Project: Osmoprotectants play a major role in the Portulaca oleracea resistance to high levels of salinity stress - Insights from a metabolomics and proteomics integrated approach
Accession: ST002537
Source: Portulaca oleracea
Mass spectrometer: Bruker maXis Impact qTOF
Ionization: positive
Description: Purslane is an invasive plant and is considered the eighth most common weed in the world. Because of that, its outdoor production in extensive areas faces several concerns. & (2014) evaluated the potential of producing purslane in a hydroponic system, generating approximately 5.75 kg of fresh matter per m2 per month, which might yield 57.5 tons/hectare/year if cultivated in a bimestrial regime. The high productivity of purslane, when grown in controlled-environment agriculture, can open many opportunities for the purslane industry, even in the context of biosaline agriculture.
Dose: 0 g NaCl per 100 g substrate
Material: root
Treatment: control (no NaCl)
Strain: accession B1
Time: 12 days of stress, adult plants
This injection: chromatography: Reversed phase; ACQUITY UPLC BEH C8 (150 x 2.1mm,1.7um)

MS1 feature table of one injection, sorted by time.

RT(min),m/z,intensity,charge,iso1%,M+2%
1.97,301.1,1.7e3,-,-,-
1.97,710.5,1.1e3,-,-,-
1.97,331.9,1.0e3,-,-,-
1.98,681.5,8.8e2,-,-,-
1.99,809.6,8.7e2,-,-,-
1.99,468.4,8.2e2,-,-,-
2.00,310.9,1.9e3,-,-,-
2.01,1223.0,9.0e2,-,-,-
2.02,897.1,1.0e3,-,-,-
2.02,327.2,1.7e3,-,-,-
2.02,486.3,1.2e3,-,-,-
2.02,436.3,8.8e2,-,-,-
2.02,354.3,8.4e2,-,-,-
2.03,803.5,1.6e3,-,-,-
2.04,307.2,2.0e3,-,-,-
2.04,959.9,1.1e3,-,-,-
2.04,781.1,8.2e2,-,-,-
2.05,345.1,1.2e3,-,-,-
2.05,339.3,1.1e3,-,-,-
2.05,959.9,1.1e3,-,-,-
2.06,362.9,1.3e3,-,-,-
2.07,960.6,2.0e3,-,-,-
2.07,393.3,1.6e3,-,-,-
2.07,409.3,9.3e2,-,-,-
2.07,739.5,9.1e2,-,-,-
2.07,301.1,1.6e3,-,-,-
2.07,868.1,1.0e3,-,-,-
2.08,495.8,1.2e3,-,-,-
2.08,506.8,8.5e2,-,-,-
2.09,955.6,1.6e3,-,-,-
2.09,367.1,8.8e2,-,-,-
2.10,470.3,1.2e3,-,-,-
2.10,295.3,9.4e2,-,-,-
2.10,430.9,8.8e2,-,-,-
2.11,286.1,2.2e3,-,-,-
2.11,490.9,1.1e3,-,-,-
2.11,306.9,8.2e2,-,-,-
2.12,310.9,1.6e3,-,-,-
2.12,314.0,8.8e2,-,-,-
2.12,301.1,2.0e3,-,-,-
2.12,850.5,1.3e3,1,61,-
2.12,758.9,9.4e2,-,-,-
2.13,617.4,8.2e2,-,-,-
2.14,327.2,1.9e3,-,-,-
2.15,923.0,1.2e3,-,-,-
2.15,838.6,9.1e2,-,-,-
2.15,700.8,8.6e2,-,-,-
2.16,295.3,9.8e2,-,-,-
2.17,717.4,1.4e3,1,72,-
2.17,362.9,1.3e3,-,-,-
2.17,739.3,9.6e2,-,-,-
2.17,323.2,2.1e3,-,-,-
2.17,359.3,1.1e3,-,-,-
2.17,897.1,9.3e2,-,-,-
2.18,1210.8,1.4e3,1,109,-
2.18,317.2,8.9e2,-,-,-
2.18,364.4,8.1e2,-,-,-
2.20,340.3,1.2e3,-,-,-
2.20,695.5,1.1e3,-,-,-
2.20,657.4,9.0e2,-,-,-
2.21,925.7,9.3e2,-,-,-
2.22,635.5,9.4e2,-,-,-
2.22,362.9,1.0e3,-,-,-
2.22,810.1,8.7e2,-,-,-
2.23,377.3,1.9e3,-,-,-
2.23,371.4,1.4e3,-,-,-
2.23,509.8,8.4e2,-,-,-
2.23,907.7,8.2e2,-,-,-
2.24,461.4,9.3e2,-,-,-
2.25,307.3,1.3e3,-,-,-
2.26,303.3,9.9e2,-,-,-
2.26,675.7,8.5e2,-,-,-
2.27,301.1,2.0e3,-,-,-
2.27,431.2,9.5e2,-,-,-
2.27,896.6,9.0e2,-,-,-
2.27,378.3,8.5e2,-,-,-
2.28,327.2,2.1e3,-,-,-
2.28,926.2,8.6e2,-,-,-
2.31,498.8,8.4e2,-,-,-
2.32,551.4,1.8e3,1,42,-
2.32,482.4,1.3e3,-,-,-
2.32,327.2,1.7e3,-,-,-
2.32,925.7,1.1e3,-,-,-
2.33,956.6,2.6e3,1,67,-
2.33,739.5,8.2e2,-,-,-
2.34,569.4,2.1e3,-,-,-
2.34,530.5,1.9e3,1,53,-
2.34,879.5,1.2e3,-,-,-
2.34,663.5,8.9e2,-,-,-
2.34,432.3,8.9e2,-,-,-
2.34,681.5,8.4e2,-,-,-
2.35,420.3,9.7e2,-,-,-
2.35,809.6,9.5e2,-,-,-
2.35,1012.7,8.2e2,-,-,-
2.36,857.5,1.7e3,1,58,-
2.36,295.3,1.2e3,-,-,-
2.36,836.5,1.2e3,-,-,-
2.36,954.7,8.7e2,-,-,-
2.37,327.2,1.8e3,-,-,-
2.37,575.5,1.3e3,-,-,-
